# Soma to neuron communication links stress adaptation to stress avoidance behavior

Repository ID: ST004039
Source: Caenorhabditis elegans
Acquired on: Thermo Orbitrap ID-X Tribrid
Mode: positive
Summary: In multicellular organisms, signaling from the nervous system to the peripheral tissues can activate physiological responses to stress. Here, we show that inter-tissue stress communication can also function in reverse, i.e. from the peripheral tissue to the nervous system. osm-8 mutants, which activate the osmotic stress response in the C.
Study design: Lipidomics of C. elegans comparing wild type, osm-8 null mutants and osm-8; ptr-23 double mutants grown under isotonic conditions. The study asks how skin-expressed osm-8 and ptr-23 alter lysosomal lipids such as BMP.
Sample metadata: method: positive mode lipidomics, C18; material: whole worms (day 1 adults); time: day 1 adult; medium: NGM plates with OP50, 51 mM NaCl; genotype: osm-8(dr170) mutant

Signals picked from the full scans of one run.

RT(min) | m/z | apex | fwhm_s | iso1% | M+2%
17.36 | 753.6711 | 2.3e5 | 6 | - | -
17.36 | 770.6056 | 1.7e5 | 8 | - | -
17.36 | 770.7223 | 9.1e4 | 11 | - | -
17.38 | 796.6651 | 6.3e5 | 6 | 52 | -
17.38 | 859.7340 | 5.0e5 | 6 | 50 | -
17.41 | 768.5875 | 3.7e5 | 9 | - | -
17.41 | 766.5714 | 2.3e5 | 9 | - | -
17.41 | 438.3487 | 9.3e4 | 204 | - | -
17.43 | 539.5396 | 3.1e5 | 6 | - | -
17.43 | 626.5717 | 1.8e5 | 11 | - | -
17.43 | 804.6472 | 1.0e5 | 6 | - | -
17.46 | 853.6761 | 1.6e5 | 12 | 75 | -
17.48 | 822.5983 | 1.3e5 | 6 | - | -
17.51 | 846.7023 | 7.4e5 | 6 | 53 | -
17.51 | 638.5718 | 4.5e5 | 9 | 42 | -
17.51 | 643.5271 | 2.5e5 | 9 | 41 | -
17.51 | 759.6370 | 2.4e5 | 8 | 57 | -
17.51 | 868.6838 | 1.9e5 | 6 | - | -
17.53 | 772.6210 | 3.5e5 | 9 | 46 | -
17.53 | 691.5479 | 3.2e5 | 8 | 43 | -
17.56 | 769.5868 | 7.8e5 | 8 | 48 | -
17.56 | 863.7206 | 7.7e5 | 9 | 54 | 17
17.56 | 686.5926 | 6.1e5 | 8 | 43 | -
17.56 | 714.6241 | 2.6e5 | 9 | 49 | -
17.56 | 669.5663 | 2.3e5 | 6 | - | -
17.58 | 768.5873 | 7.3e5 | 8 | - | -
17.58 | 638.6079 | 6.5e5 | 6 | 51 | -
17.58 | 666.5666 | 3.0e5 | 6 | 45 | -
17.61 | 832.2403 | 2.4e5 | 6 | - | -
17.61 | 694.5980 | 1.3e5 | 8 | - | -
17.61 | 789.6474 | 1.1e5 | 6 | - | -
17.64 | 841.6871 | 4.3e5 | 6 | - | -
17.64 | 870.7389 | 4.0e5 | 5 | - | -
17.64 | 830.6632 | 3.7e5 | 9 | 48 | 20
17.64 | 596.5976 | 2.3e5 | 8 | - | -
17.64 | 664.5876 | 1.1e5 | 9 | - | -
17.66 | 670.6343 | 5.8e5 | 8 | 43 | -
17.66 | 692.6165 | 1.3e5 | 6 | - | -
17.69 | 756.6708 | 6.1e5 | 6 | 49 | -
17.69 | 728.6398 | 6.0e5 | 6 | 50 | -
17.69 | 762.6004 | 2.4e5 | 14 | 45 | -
17.69 | 810.5979 | 2.2e5 | 6 | 50 | -
17.69 | 626.6080 | 2.0e5 | 8 | - | -
17.69 | 733.5943 | 1.6e5 | 9 | 52 | -
17.69 | 816.7033 | 1.3e5 | 6 | - | -
17.69 | 791.6346 | 8.9e4 | 11 | - | -
17.71 | 850.6734 | 2.4e5 | 6 | - | -
17.71 | 826.6319 | 2.3e5 | 6 | - | -
17.74 | 780.5874 | 1.4e5 | 8 | - | -
17.76 | 666.6506 | 5.1e5 | 8 | 58 | -
17.76 | 695.7020 | 4.2e5 | 8 | 54 | -
17.76 | 653.6553 | 2.9e5 | 8 | - | -
17.76 | 803.6996 | 2.3e5 | 8 | 62 | -
17.76 | 709.7181 | 2.0e5 | 6 | - | -
17.79 | 683.6657 | 2.7e5 | 8 | 55 | -
17.79 | 725.7128 | 1.7e5 | 6 | - | -
17.79 | 696.6617 | 1.3e5 | 6 | - | -
17.81 | 657.5426 | 3.2e5 | 11 | 53 | -
17.81 | 680.6185 | 2.2e5 | 8 | 42 | -
17.86 | 692.6160 | 6.3e5 | 6 | - | -
17.86 | 654.5667 | 1.3e5 | 6 | - | -
17.89 | 640.6238 | 5.4e5 | 5 | 46 | -
17.89 | 575.5007 | 4.1e5 | 6 | - | -
17.89 | 815.6996 | 3.2e5 | 9 | 61 | -
17.91 | 680.5820 | 3.4e5 | 6 | 42 | -
17.91 | 850.6736 | 3.1e5 | 6 | - | -
17.91 | 810.5980 | 2.4e5 | 8 | 53 | -
17.91 | 877.7362 | 2.0e5 | 9 | 58 | -
17.91 | 708.6135 | 1.6e5 | 8 | - | -
17.91 | 782.6030 | 1.1e5 | 6 | - | -
17.97 | 867.6921 | 1.5e5 | 8 | 51 | -
17.97 | 844.6784 | 1.4e5 | 17 | 53 | -
17.99 | 860.7179 | 5.8e5 | 8 | 51 | -
17.99 | 593.5978 | 2.8e5 | 6 | - | -
17.99 | 638.6559 | 1.7e5 | 6 | - | -
17.99 | 680.7024 | 1.3e5 | 6 | - | -
17.99 | 814.6318 | 1.1e5 | 14 | - | -
18.09 | 674.6054 | 7.4e5 | 8 | - | -
18.09 | 706.5977 | 3.6e5 | 6 | - | -
18.12 | 760.6211 | 4.0e5 | 8 | 52 | -
18.12 | 568.5661 | 3.2e5 | 11 | 37 | -
18.14 | 640.5874 | 5.8e5 | 9 | 37 | -
18.14 | 756.6130 | 1.6e5 | 6 | - | -
18.17 | 749.5474 | 4.9e5 | 6 | - | -
18.17 | 645.5426 | 2.2e5 | 8 | 67 | -
18.19 | 842.7074 | 5.7e5 | 6 | 55 | -
18.19 | 668.5821 | 4.6e5 | 8 | - | -
18.19 | 696.6139 | 2.3e5 | 6 | - | -
18.19 | 824.6135 | 2.0e5 | 6 | - | -
18.19 | 694.5979 | 2.0e5 | 6 | - | -
18.22 | 619.5268 | 3.2e5 | 6 | - | -
18.22 | 829.7152 | 2.3e5 | 11 | - | -
18.22 | 614.5718 | 2.2e5 | 8 | - | -
18.22 | 360.2744 | 1.2e5 | 230 | - | -
18.22 | 370.2588 | 1.1e5 | 114 | - | -
18.22 | 356.2431 | 1.0e5 | 235 | - | -
18.24 | 492.4046 | 7.9e5 | 9 | - | -
18.24 | 448.2903 | 6.6e5 | 123 | 23 | -
18.24 | 446.3111 | 4.4e5 | 12 | 28 | -
18.24 | 392.2643 | 4.3e5 | 285 | 17 | -
